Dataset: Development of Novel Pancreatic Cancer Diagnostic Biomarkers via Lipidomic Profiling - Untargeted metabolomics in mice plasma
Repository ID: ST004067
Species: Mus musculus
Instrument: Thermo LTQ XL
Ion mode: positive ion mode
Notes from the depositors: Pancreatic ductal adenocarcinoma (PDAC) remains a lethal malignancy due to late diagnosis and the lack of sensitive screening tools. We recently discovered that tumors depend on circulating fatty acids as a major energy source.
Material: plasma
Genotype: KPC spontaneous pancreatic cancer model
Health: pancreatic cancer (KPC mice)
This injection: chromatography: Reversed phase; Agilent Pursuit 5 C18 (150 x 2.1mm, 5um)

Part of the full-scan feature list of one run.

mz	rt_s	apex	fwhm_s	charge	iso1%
280.161	25	3.4e5	11	-	-
152.946	45	3.2e5	8	-	-
280.161	52	3.0e5	2	-	-
280.161	57	3.2e5	9	-	-
195.035	60	4.5e5	3	-	-
199.168	63	2.5e5	2	-	-
80.947	66	6.4e5	3	-	-
216.922	69	1.4e6	6	-	-
203.051	70	1.1e7	11	-	-
158.963	70	2.7e6	11	-	-
83.046	70	2.3e6	12	-	-
219.025	70	2.2e6	11	-	-
118.086	70	1.9e6	16	-	-
90.976	70	1.8e6	10	-	-
140.067	71	2.7e6	10	-	-
226.950	72	2.5e6	10	-	-
281.171	72	1.8e6	16	-	-
301.140	72	3.9e6	14	-	-
216.962	73	1.2e6	3	-	-
261.129	73	6.3e6	13	-	-
217.103	73	3.5e6	12	-	-
277.104	74	8.7e5	5	-	-
115.036	74	1.2e6	9	-	-
135.002	75	2.9e6	9	-	-
270.976	75	1.3e6	7	-	-
216.922	76	1.3e6	6	-	-
157.083	76	1.6e6	17	-	-
132.101	78	5.2e6	16	-	-
166.085	78	1.4e6	13	-	-
245.135	78	1.1e6	4	-	-
289.161	79	1.2e6	3	-	-
333.187	79	1.1e6	3	-	-
273.066	80	1.8e6	4	-	-
347.202	80	8.7e5	2	-	-
303.176	80	8.3e5	2	-	-
251.084	82	1.6e6	5	-	-
80.947	82	6.2e5	3	-	-
135.101	85	8.8e5	10	-	-
455.299	85	7.7e5	6	-	-
149.023	86	6.2e5	5	-	-
